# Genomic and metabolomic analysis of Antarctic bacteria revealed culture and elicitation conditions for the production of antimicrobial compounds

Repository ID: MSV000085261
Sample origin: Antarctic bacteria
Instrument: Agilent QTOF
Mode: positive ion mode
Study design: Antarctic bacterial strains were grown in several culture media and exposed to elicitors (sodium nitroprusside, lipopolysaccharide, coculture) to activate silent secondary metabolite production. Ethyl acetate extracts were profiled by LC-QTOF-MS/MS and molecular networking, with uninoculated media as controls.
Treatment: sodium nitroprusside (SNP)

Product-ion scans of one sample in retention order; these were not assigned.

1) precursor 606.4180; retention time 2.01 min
ion 606.4153: 100; ion 590.4145: 5; ion 589.3774: 11; ion 571.3835: 8; ion 334.2301: 5; ion 289.2002: 5; ion 133.0730: 13; ion 129.0579: 9; ion 89.0479: 8; ion 69.0572: 9

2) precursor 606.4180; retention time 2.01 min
ion 606.4106: 32; ion 590.3943: 32; ion 589.3843: 30; ion 571.3790: 39; ion 266.1552: 19; ion 221.1233: 41; ion 177.1022: 45; ion 133.0736: 83; ion 89.0502: 100; ion 87.0316: 25

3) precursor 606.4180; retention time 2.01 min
ion 173.0810: 10; ion 149.0881: 13; ion 147.0679: 12; ion 133.0726: 44; ion 121.0545: 14; ion 90.0533: 11; ion 89.0497: 100; ion 87.0314: 10; ion 83.0734: 16; ion 69.0602: 25

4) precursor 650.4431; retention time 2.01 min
ion 650.4343: 61; ion 633.4103: 39; ion 615.4044: 42; ion 491.2771: 22; ion 289.2015: 24; ion 177.1029: 35; ion 134.0779: 29; ion 133.0733: 99; ion 125.1199: 27; ion 89.0488: 100

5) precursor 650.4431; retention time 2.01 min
ion 165.0746: 14; ion 162.0850: 11; ion 158.0941: 16; ion 147.0686: 36; ion 133.0732: 43; ion 133.0517: 12; ion 89.0486: 100; ion 87.0343: 30; ion 84.0760: 13; ion 69.0598: 31

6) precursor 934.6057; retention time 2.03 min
ion 934.6119: 100; ion 928.6622: 1; ion 906.5923: 1; ion 906.3867: 1; ion 751.2033: 1; ion 496.3303: 1

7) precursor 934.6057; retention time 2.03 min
ion 934.6120: 100; ion 929.0201: 1

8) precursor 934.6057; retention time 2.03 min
ion 934.6111: 100; ion 906.6136: 1; ion 821.5223: 1; ion 778.4827: 1

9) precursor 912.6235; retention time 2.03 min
ion 912.6292: 100; ion 894.5939: 1; ion 799.5407: 1; ion 714.4536: 1; ion 686.4375: 1; ion 479.3419: 2; ion 474.5652: 1; ion 224.1612: 1; ion 129.0872: 1

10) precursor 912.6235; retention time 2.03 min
ion 912.6276: 100; ion 710.4755: 2; ion 672.4536: 2; ion 595.3654: 2; ion 539.3734: 1; ion 521.3585: 2; ion 261.1398: 1; ion 227.1601: 2; ion 185.1135: 2; ion 86.0891: 2

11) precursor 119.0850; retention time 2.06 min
ion 117.0625: 8; ion 115.0494: 12; ion 104.0563: 24; ion 103.0461: 28; ion 92.0516: 13; ion 91.0478: 100; ion 79.0478: 18; ion 78.0369: 10; ion 77.0321: 46; ion 65.0332: 23

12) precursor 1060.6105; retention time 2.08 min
ion 1060.6185: 100; ion 1057.2773: 1; ion 1054.1644: 1; ion 1043.5818: 1; ion 1016.2869: 1; ion 562.4556: 1; ion 359.8935: 1

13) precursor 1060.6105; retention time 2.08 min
ion 1060.6188: 100; ion 1016.5532: 1; ion 992.6678: 1; ion 818.5067: 1; ion 735.0031: 1; ion 714.6626: 1

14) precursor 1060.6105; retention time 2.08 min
ion 1060.6156: 100; ion 1042.5768: 1; ion 1018.8764: 1; ion 1017.5962: 1; ion 1016.5841: 2; ion 893.3579: 1; ion 793.2586: 1; ion 790.4092: 1; ion 676.4300: 1; ion 109.0947: 1

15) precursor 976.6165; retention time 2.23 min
ion 976.6243: 100; ion 878.1877: 1; ion 877.5736: 1; ion 260.7826: 1; ion 200.8199: 1

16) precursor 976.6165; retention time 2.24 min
ion 976.6238: 100; ion 931.5512: 1; ion 919.5469: 1; ion 902.2771: 1; ion 795.4726: 1; ion 795.0134: 1; ion 736.1182: 1; ion 488.3151: 1; ion 462.2993: 1

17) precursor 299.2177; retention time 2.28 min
ion 299.2214: 100; ion 178.0590: 7; ion 168.1758: 6; ion 163.1094: 7; ion 147.1047: 5; ion 69.0708: 7; ion 57.0316: 9

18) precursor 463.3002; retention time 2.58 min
ion 377.0634: 100; ion 307.9480: 64; ion 133.0690: 58

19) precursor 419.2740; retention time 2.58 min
ion 293.1222: 44; ion 211.1337: 22; ion 171.0473: 61; ion 155.0538: 18; ion 143.0508: 32; ion 123.0659: 35; ion 112.0389: 48; ion 68.0114: 51; ion 59.0358: 55; ion 57.0580: 100

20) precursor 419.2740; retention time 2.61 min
ion 393.3094: 33; ion 376.2498: 51; ion 239.1375: 100; ion 133.0707: 31; ion 99.1015: 49; ion 97.0878: 39; ion 90.0510: 40; ion 89.0463: 54; ion 87.0292: 38; ion 57.0580: 57

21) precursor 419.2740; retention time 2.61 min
ion 402.2970: 12; ion 239.1287: 11; ion 177.1018: 21; ion 164.0168: 23; ion 146.0024: 10; ion 134.0703: 20; ion 133.0722: 30; ion 89.0483: 100; ion 85.0884: 53; ion 57.0585: 18

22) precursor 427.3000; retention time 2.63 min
ion 427.3014: 100; ion 317.1669: 1; ion 271.1487: 2; ion 259.0757: 1; ion 147.0741: 1; ion 133.0822: 1; ion 129.0499: 1; ion 121.0932: 1; ion 93.0688: 1; ion 89.0569: 1

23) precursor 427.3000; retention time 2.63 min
ion 427.2982: 100; ion 196.1172: 33; ion 171.0525: 46; ion 133.0237: 33; ion 85.0943: 57; ion 83.0452: 38; ion 81.0637: 65; ion 77.0337: 56; ion 75.0405: 35; ion 71.0831: 49

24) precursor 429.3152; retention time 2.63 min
ion 429.3120: 100; ion 415.0264: 3; ion 414.2966: 3; ion 412.3104: 5; ion 305.1176: 3; ion 272.1522: 1; ion 244.0711: 1; ion 205.0242: 2; ion 89.0578: 6; ion 57.0665: 4

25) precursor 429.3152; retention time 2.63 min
ion 429.3111: 100; ion 370.3363: 3; ion 317.1654: 5; ion 257.1469: 4; ion 166.0906: 4; ion 135.1131: 5; ion 129.0539: 4; ion 121.0663: 5; ion 89.0542: 12; ion 57.0666: 9

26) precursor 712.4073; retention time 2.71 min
ion 712.4106: 100; ion 695.3657: 2; ion 625.4235: 2; ion 583.3179: 2; ion 527.2048: 2; ion 471.2083: 3; ion 220.1707: 2; ion 157.1385: 2; ion 133.0828: 2; ion 85.0978: 3

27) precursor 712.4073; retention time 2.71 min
ion 712.4092: 100; ion 656.3378: 6; ion 613.3328: 3; ion 611.3246: 5; ion 556.2806: 3; ion 474.2635: 3; ion 370.2952: 3; ion 265.1776: 3; ion 107.0513: 3; ion 87.0810: 4

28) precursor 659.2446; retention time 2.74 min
ion 659.2498: 100; ion 617.3726: 4; ion 547.2108: 4; ion 433.2665: 3; ion 358.3863: 3; ion 276.2047: 4; ion 243.1545: 3; ion 236.1563: 4; ion 211.1277: 6; ion 133.0918: 4

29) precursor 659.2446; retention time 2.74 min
ion 659.2491: 100; ion 604.3847: 8; ion 531.3102: 4; ion 413.2441: 5; ion 247.1638: 4; ion 239.0876: 4; ion 175.0915: 5; ion 155.1799: 4; ion 155.0298: 4; ion 99.0796: 5

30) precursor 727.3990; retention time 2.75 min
ion 727.4052: 100; ion 721.8402: 2; ion 674.8036: 1; ion 671.3525: 2; ion 523.2150: 1; ion 467.3377: 1; ion 374.7443: 1; ion 119.0869: 1; ion 115.0778: 3; ion 59.0570: 3

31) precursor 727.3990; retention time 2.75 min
ion 727.4045: 100; ion 655.4971: 2; ion 640.4113: 2; ion 531.3032: 2; ion 317.1694: 2; ion 301.2700: 2; ion 257.2443: 3; ion 203.1704: 2; ion 87.0417: 2; ion 59.0615: 5

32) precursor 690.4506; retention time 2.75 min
ion 690.4570: 100; ion 673.4259: 13; ion 672.4109: 14; ion 655.4249: 14; ion 618.3701: 28; ion 617.3668: 56; ion 599.3655: 16; ion 561.3143: 11; ion 543.2897: 11; ion 85.0276: 14

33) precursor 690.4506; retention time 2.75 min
ion 618.3606: 42; ion 617.3665: 38; ion 600.3549: 24; ion 599.3834: 41; ion 599.3534: 47; ion 562.3082: 35; ion 561.3042: 96; ion 544.2949: 53; ion 543.2899: 100; ion 221.1161: 25

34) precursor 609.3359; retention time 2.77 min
ion 609.3402: 100; ion 591.3382: 2; ion 566.5875: 2; ion 555.2535: 1; ion 497.3236: 1; ion 453.3318: 2; ion 423.2853: 1; ion 356.7610: 2; ion 174.1272: 1; ion 87.0417: 2

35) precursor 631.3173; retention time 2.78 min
ion 631.3209: 100; ion 628.5480: 1; ion 628.3747: 1; ion 627.9224: 1; ion 605.8790: 1; ion 543.2939: 2; ion 297.9337: 2; ion 291.1569: 1

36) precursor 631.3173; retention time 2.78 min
ion 631.3201: 100; ion 597.3826: 1; ion 531.2693: 2; ion 511.3598: 3; ion 447.1954: 1; ion 395.2456: 1; ion 371.1918: 2; ion 303.1932: 1; ion 212.0202: 1; ion 165.0487: 2

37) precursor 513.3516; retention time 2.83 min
ion 513.3528: 100; ion 497.3376: 4; ion 455.3339: 1; ion 326.2099: 1

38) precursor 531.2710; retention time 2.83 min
ion 531.2643: 95; ion 517.3506: 33; ion 445.3477: 19; ion 397.2011: 30; ion 385.3004: 16; ion 280.1261: 32; ion 243.1026: 29; ion 184.1016: 34; ion 127.0352: 56; ion 119.0840: 100

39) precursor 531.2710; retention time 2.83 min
ion 405.3030: 5; ion 353.1291: 8; ion 266.2339: 8; ion 262.1070: 13; ion 173.0781: 7; ion 151.0771: 11; ion 120.0867: 44; ion 119.0837: 100; ion 113.0561: 17; ion 83.0478: 5

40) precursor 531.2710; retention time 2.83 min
ion 327.2252: 7; ion 315.3204: 9; ion 133.0584: 8; ion 119.0844: 100; ion 117.0321: 10; ion 115.0580: 13; ion 109.1024: 8; ion 81.0666: 6; ion 71.0828: 7; ion 70.0696: 16

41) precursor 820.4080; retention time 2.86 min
ion 820.4133: 100; ion 673.3417: 6; ion 473.2644: 7; ion 402.1910: 3; ion 384.1709: 3; ion 369.1960: 4; ion 329.1398: 2; ion 249.1843: 3; ion 134.0923: 5; ion 132.1011: 6

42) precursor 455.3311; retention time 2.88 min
ion 387.0934: 9; ion 189.1620: 17; ion 175.1551: 100; ion 153.0544: 41; ion 133.0989: 12; ion 119.0842: 47

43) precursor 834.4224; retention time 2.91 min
ion 834.4233: 100; ion 789.5278: 5; ion 762.2924: 7; ion 607.0212: 8; ion 593.5829: 8; ion 532.3940: 9; ion 532.3137: 6; ion 387.2708: 17; ion 117.0901: 27; ion 101.0927: 5

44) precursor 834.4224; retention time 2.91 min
ion 573.1082: 81; ion 511.3670: 40; ion 483.3546: 40; ion 354.9243: 81; ion 264.1064: 52; ion 242.1910: 38; ion 210.1463: 59; ion 183.0655: 58; ion 117.0893: 50; ion 59.0470: 100

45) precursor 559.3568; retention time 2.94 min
ion 559.3567: 100; ion 556.1896: 2; ion 556.0618: 2; ion 498.2458: 1; ion 489.3563: 2; ion 461.8308: 2; ion 425.2780: 2; ion 395.2513: 3; ion 184.1054: 4; ion 86.0955: 3

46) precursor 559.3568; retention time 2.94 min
ion 559.3597: 100; ion 541.3923: 3; ion 489.3026: 3; ion 403.2114: 3; ion 387.2892: 5; ion 384.1541: 3; ion 321.2328: 2; ion 310.2364: 3; ion 143.0885: 3; ion 86.0969: 5

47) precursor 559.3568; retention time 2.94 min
ion 559.3603: 100; ion 525.3548: 16; ion 476.2276: 13; ion 446.1944: 14; ion 424.3853: 19; ion 281.3029: 16; ion 215.0990: 27; ion 133.0365: 16; ion 109.1006: 21; ion 86.0947: 60

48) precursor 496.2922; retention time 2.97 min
ion 496.2955: 100; ion 70.8679: 3

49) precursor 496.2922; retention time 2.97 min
ion 496.2951: 100; ion 97.1012: 10

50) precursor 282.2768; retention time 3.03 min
ion 282.2746: 78; ion 265.2449: 100; ion 247.2333: 42; ion 115.1081: 40; ion 107.0853: 35; ion 100.0731: 39

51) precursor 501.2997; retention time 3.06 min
ion 501.3012: 100; ion 499.4673: 1; ion 499.3192: 1; ion 485.3433: 3; ion 413.2740: 1; ion 375.0381: 1

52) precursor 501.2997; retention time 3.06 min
ion 501.3026: 100; ion 468.3736: 2; ion 459.3517: 1; ion 441.2929: 1; ion 311.3099: 1; ion 281.0482: 5; ion 238.1195: 3; ion 191.0513: 3

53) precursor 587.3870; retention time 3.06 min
ion 587.3909: 100; ion 585.5355: 1; ion 585.2237: 1; ion 583.9692: 1; ion 506.4172: 1; ion 348.1161: 1; ion 276.2124: 1; ion 195.1281: 1; ion 133.0834: 1; ion 111.0409: 2

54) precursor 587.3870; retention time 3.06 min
ion 587.3876: 100; ion 527.3503: 10; ion 453.3235: 13; ion 249.1889: 12; ion 211.0873: 9; ion 165.0879: 11; ion 119.0827: 17; ion 113.0202: 12; ion 89.0563: 14; ion 71.0846: 13

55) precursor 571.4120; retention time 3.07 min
ion 571.4205: 100; ion 569.4629: 3; ion 539.3292: 2; ion 537.4470: 1; ion 471.7265: 5; ion 454.3235: 3; ion 447.7585: 2; ion 438.2463: 5; ion 151.1004: 3; ion 99.0788: 6

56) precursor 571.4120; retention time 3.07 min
ion 571.4151: 100; ion 553.3317: 6; ion 540.2875: 7; ion 493.3419: 7; ion 421.2340: 8; ion 359.2441: 8; ion 359.2213: 11; ion 225.1455: 6; ion 151.1454: 7; ion 71.0875: 24

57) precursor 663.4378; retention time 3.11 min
ion 608.3939: 39; ion 607.3867: 98; ion 551.3290: 100; ion 495.2797: 50; ion 435.2276: 75; ion 341.2702: 54; ion 321.1024: 66; ion 237.1098: 66; ion 219.1703: 65; ion 210.1504: 43

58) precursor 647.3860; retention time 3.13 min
ion 647.3895: 100; ion 645.2767: 2; ion 645.2339: 3; ion 641.9688: 7; ion 605.0547: 2; ion 400.7987: 7; ion 341.2975: 14; ion 317.2117: 2; ion 80.9577: 3

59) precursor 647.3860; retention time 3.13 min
ion 647.3865: 100; ion 616.3340: 3; ion 477.3569: 3; ion 445.1151: 7; ion 341.3073: 3; ion 313.7418: 3; ion 301.2737: 4; ion 290.0954: 3; ion 213.1070: 3; ion 117.0960: 2

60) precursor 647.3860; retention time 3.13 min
ion 647.3914: 100; ion 591.3747: 11; ion 514.3250: 7; ion 406.2864: 11; ion 391.2012: 9; ion 384.4177: 17; ion 335.1781: 7; ion 317.1750: 13; ion 115.0704: 11; ion 69.0341: 7

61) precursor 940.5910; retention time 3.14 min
ion 940.5986: 100; ion 937.7377: 1; ion 934.4263: 1; ion 727.5046: 1; ion 703.8000: 2; ion 410.8848: 1

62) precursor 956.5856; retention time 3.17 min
ion 956.5905: 100; ion 942.5705: 1; ion 900.5129: 1; ion 856.4886: 3; ion 770.6339: 1; ion 695.4102: 1; ion 674.0143: 3; ion 393.7337: 1; ion 288.1910: 2; ion 203.1254: 1

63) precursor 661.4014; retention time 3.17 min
ion 661.4062: 100; ion 607.3901: 3; ion 539.3281: 12; ion 394.2689: 3; ion 352.2202: 12; ion 349.8684: 4; ion 349.2971: 15; ion 347.3180: 8; ion 318.1489: 7; ion 133.0849: 4

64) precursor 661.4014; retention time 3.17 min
ion 658.5186: 26; ion 608.3801: 100; ion 607.3864: 92; ion 551.3311: 39; ion 425.2698: 52; ion 289.2680: 37; ion 281.0555: 22; ion 177.0863: 19; ion 87.0407: 26; ion 86.0985: 24

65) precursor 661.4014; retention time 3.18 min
ion 600.4195: 61; ion 551.3090: 39; ion 495.2684: 60; ion 439.1962: 48; ion 399.0491: 49; ion 281.0410: 35; ion 169.0829: 53; ion 74.0296: 36; ion 73.0323: 45; ion 57.0662: 100

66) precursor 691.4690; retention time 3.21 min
ion 691.4745: 100; ion 454.2428: 1; ion 453.2519: 2; ion 437.2496: 2; ion 436.2373: 18; ion 435.2355: 65; ion 281.0944: 2; ion 59.0472: 3

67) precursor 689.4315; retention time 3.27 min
ion 689.4401: 100; ion 497.3818: 14; ion 449.2880: 14; ion 435.2372: 33; ion 395.2416: 19; ion 277.1769: 18; ion 124.0319: 19; ion 83.0470: 29; ion 71.0823: 19; ion 57.0716: 65

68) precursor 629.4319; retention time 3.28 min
ion 629.4357: 100; ion 625.7314: 1; ion 615.4783: 5; ion 501.3710: 6; ion 391.3423: 4; ion 371.0925: 5; ion 360.2038: 4; ion 317.1730: 8

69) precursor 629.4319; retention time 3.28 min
ion 629.4362: 100; ion 511.3956: 5; ion 359.1967: 7; ion 341.2960: 7; ion 313.2707: 5; ion 279.0852: 5; ion 265.1910: 7; ion 261.1075: 6; ion 247.1420: 7; ion 129.0960: 5

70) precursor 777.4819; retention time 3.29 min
ion 777.4836: 100; ion 775.7474: 6; ion 761.4114: 6; ion 743.4554: 13; ion 643.4247: 6; ion 596.9514: 10; ion 522.1281: 7; ion 472.2199: 19; ion 431.0818: 11; ion 101.0682: 23

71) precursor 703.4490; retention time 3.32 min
ion 703.4564: 100; ion 378.7977: 1

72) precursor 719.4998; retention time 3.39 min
ion 719.5059: 100; ion 716.2077: 3; ion 714.0186: 5; ion 573.1575: 5; ion 436.2496: 2; ion 435.6664: 3; ion 435.2263: 24; ion 327.7560: 6; ion 298.7601: 2; ion 166.1307: 4

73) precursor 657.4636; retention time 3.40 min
ion 657.4668: 100; ion 653.5240: 1; ion 587.0083: 6; ion 585.0056: 1; ion 443.0810: 2; ion 341.3005: 2

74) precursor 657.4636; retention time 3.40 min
ion 657.4687: 100; ion 601.3937: 1; ion 453.3219: 1; ion 371.4510: 2; ion 341.3071: 4; ion 318.1709: 2; ion 317.1819: 5; ion 259.1726: 2; ion 154.0797: 3; ion 117.0847: 1

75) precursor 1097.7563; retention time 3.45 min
ion 1097.7583: 100; ion 1090.7842: 2; ion 842.3853: 14; ion 262.1369: 2; ion 90.9722: 10

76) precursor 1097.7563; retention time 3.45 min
ion 1097.7544: 100; ion 1092.3438: 20; ion 1091.3583: 22; ion 957.6411: 19; ion 731.9005: 32; ion 433.0791: 13; ion 372.3910: 14; ion 281.0539: 13; ion 223.0530: 24; ion 176.0185: 17

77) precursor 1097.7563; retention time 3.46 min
ion 1097.7544: 100; ion 696.4224: 18; ion 541.1205: 18; ion 527.1967: 15; ion 349.2538: 19; ion 305.1909: 42; ion 262.1707: 22; ion 217.0009: 16; ion 117.0884: 19; ion 59.0488: 40

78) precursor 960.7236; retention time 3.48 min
ion 960.7331: 100; ion 957.1929: 4; ion 955.7493: 4; ion 690.4252: 4; ion 671.4096: 5; ion 460.4170: 3; ion 349.2582: 8; ion 284.2614: 8; ion 283.2641: 7; ion 121.0579: 7

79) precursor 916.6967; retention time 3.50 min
ion 670.4758: 69; ion 466.8392: 97; ion 437.8202: 75; ion 378.7900: 72; ion 327.7539: 88; ion 283.2604: 100; ion 134.0939: 78; ion 119.0834: 84; ion 87.0447: 98; ion 59.0469: 68

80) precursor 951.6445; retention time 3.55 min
ion 951.6526: 100; ion 949.7612: 4; ion 877.6877: 4; ion 811.6432: 5; ion 797.6001: 4; ion 766.5995: 3; ion 505.0869: 3; ion 367.2446: 3; ion 301.2231: 9; ion 96.1282: 3

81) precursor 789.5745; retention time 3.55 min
ion 789.5827: 100; ion 758.5121: 4; ion 597.0040: 5; ion 490.0755: 3; ion 472.8008: 3; ion 445.1255: 5; ion 395.2959: 7; ion 262.1768: 10; ion 133.0894: 5; ion 99.1212: 7

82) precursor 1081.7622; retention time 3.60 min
ion 1081.7710: 100; ion 1076.6238: 1; ion 1025.9744: 1; ion 877.8203: 1; ion 269.1304: 1

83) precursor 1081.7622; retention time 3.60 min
ion 1081.7749: 100; ion 1021.7811: 1; ion 995.6446: 1; ion 949.6950: 1; ion 930.7700: 1; ion 712.3882: 2; ion 621.3914: 1; ion 617.4308: 1; ion 285.2775: 2; ion 148.9802: 1

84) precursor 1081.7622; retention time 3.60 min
ion 1081.7714: 100; ion 1043.6769: 2; ion 1016.3616: 2; ion 742.3433: 2; ion 721.5944: 3; ion 257.1281: 4; ion 166.0953: 3; ion 115.0773: 2; ion 73.0630: 4; ion 59.0486: 6

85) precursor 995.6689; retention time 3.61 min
ion 989.8595: 18; ion 989.2898: 16; ion 978.5565: 33; ion 799.1813: 20; ion 712.4030: 38; ion 711.4047: 100; ion 546.2336: 50; ion 538.3859: 51; ion 502.9914: 53; ion 415.2073: 22

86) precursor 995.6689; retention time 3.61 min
ion 941.5856: 24; ion 862.4114: 15; ion 712.4109: 52; ion 711.4107: 100; ion 710.5325: 16; ion 599.5137: 16; ion 443.9854: 33; ion 415.2070: 24; ion 299.2144: 30; ion 291.2301: 16

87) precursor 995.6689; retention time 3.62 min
ion 729.4094: 3; ion 715.4685: 3; ion 714.3585: 2; ion 713.4039: 7; ion 712.4081: 31; ion 711.4055: 100; ion 657.3248: 3; ion 298.0900: 2; ion 197.2174: 2; ion 59.0514: 4

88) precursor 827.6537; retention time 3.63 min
ion 827.6608: 100; ion 824.2997: 1; ion 736.1408: 2; ion 721.5934: 2; ion 698.5355: 1; ion 693.3810: 1; ion 527.3264: 1; ion 509.3951: 2; ion 477.2248: 2; ion 101.0588: 1

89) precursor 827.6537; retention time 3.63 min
ion 827.6647: 100; ion 572.4156: 3; ion 555.4083: 6; ion 509.4039: 3; ion 258.0323: 4; ion 223.0595: 5; ion 154.0939: 3; ion 89.0559: 3; ion 85.0982: 3; ion 59.0581: 4

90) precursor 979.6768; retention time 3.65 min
ion 979.6829: 100; ion 975.7211: 1; ion 757.6588: 1; ion 712.4271: 1; ion 696.4052: 4; ion 695.4125: 13; ion 418.9550: 1

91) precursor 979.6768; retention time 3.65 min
ion 979.6790: 100; ion 713.4216: 3; ion 697.4113: 2; ion 696.4106: 13; ion 695.4086: 38; ion 694.3969: 2; ion 667.8541: 1; ion 375.2686: 1; ion 335.2690: 2; ion 175.1306: 1

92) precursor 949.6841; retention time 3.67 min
ion 949.6945: 100; ion 933.8130: 4; ion 883.7589: 3; ion 844.3160: 3; ion 797.6561: 3; ion 768.6089: 3; ion 763.5654: 2; ion 715.3799: 2; ion 503.0962: 5; ion 120.0868: 3

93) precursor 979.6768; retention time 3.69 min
ion 979.6841: 100; ion 974.6514: 1; ion 974.4620: 1; ion 973.0582: 1; ion 841.4470: 1; ion 714.4134: 1; ion 696.4186: 1; ion 695.4059: 6; ion 387.1208: 1

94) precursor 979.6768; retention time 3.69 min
ion 979.6839: 100; ion 973.5112: 1; ion 819.2303: 1; ion 779.5687: 1; ion 713.4332: 1; ion 696.4101: 5; ion 695.4117: 17; ion 693.2604: 1; ion 608.8862: 1; ion 116.0586: 1

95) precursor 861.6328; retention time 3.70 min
ion 861.6398: 100; ion 769.5027: 1; ion 728.9855: 2; ion 703.5252: 1; ion 577.3865: 1; ion 442.2883: 1; ion 229.0998: 2; ion 202.0723: 1; ion 172.1858: 2; ion 71.0888: 1

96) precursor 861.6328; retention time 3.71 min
ion 861.6404: 100; ion 857.0644: 1; ion 847.4860: 1; ion 818.4761: 2; ion 795.4861: 1; ion 727.4952: 2; ion 713.3405: 1; ion 591.4797: 1; ion 559.5123: 1; ion 360.1954: 2

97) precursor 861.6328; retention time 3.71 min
ion 861.6387: 100; ion 523.2848: 3; ion 509.3725: 2; ion 380.1262: 5; ion 374.9850: 4; ion 362.3309: 3; ion 279.1938: 4; ion 183.2072: 8; ion 89.0559: 5; ion 64.9756: 3

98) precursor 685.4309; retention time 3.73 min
ion 685.5802: 1; ion 685.4380: 100

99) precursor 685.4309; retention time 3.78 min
ion 685.4385: 100; ion 575.6373: 1

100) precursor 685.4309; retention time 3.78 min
ion 685.4394: 100

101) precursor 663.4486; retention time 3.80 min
ion 551.3279: 13; ion 497.2725: 7; ion 496.2645: 34; ion 495.2629: 100; ion 441.1988: 7; ion 440.2102: 13; ion 439.2007: 45; ion 383.1398: 21; ion 327.0770: 5; ion 57.0694: 15

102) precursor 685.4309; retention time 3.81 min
ion 685.4344: 100; ion 320.6698: 2

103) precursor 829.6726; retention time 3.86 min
ion 829.6799: 100; ion 815.6801: 1; ion 555.3995: 1; ion 511.4223: 1; ion 454.3975: 1; ion 312.2866: 1; ion 202.8156: 1; ion 158.9512: 1

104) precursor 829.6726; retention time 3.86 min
ion 829.6794: 100; ion 731.5775: 1; ion 608.9388: 1; ion 586.9896: 1; ion 545.4367: 2; ion 516.1350: 1; ion 511.4230: 2; ion 496.8519: 1; ion 405.2901: 1; ion 175.1271: 1

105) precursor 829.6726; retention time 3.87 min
ion 829.6819: 100; ion 726.9664: 2; ion 601.4287: 1; ion 573.4219: 1; ion 557.4169: 1; ion 555.4086: 1; ion 537.4200: 1; ion 511.4281: 1; ion 249.3152: 1; ion 117.0884: 1

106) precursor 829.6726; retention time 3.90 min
ion 829.6761: 100; ion 822.6161: 1; ion 574.3987: 1; ion 532.8577: 1; ion 67.0581: 1

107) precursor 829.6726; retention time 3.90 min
ion 829.6775: 100; ion 563.4553: 1; ion 555.3988: 1; ion 511.4177: 1; ion 349.2741: 1; ion 341.2988: 1; ion 319.7651: 1; ion 141.1717: 1; ion 117.0884: 1; ion 71.0884: 1

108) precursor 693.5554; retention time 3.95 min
ion 693.5623: 100; ion 651.2974: 1; ion 345.7133: 1; ion 311.2910: 2

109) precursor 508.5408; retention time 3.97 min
ion 508.5457: 100; ion 476.7636: 1; ion 428.8109: 1; ion 284.2968: 3; ion 102.0883: 3; ion 99.0177: 1; ion 58.0721: 2; ion 57.0734: 2
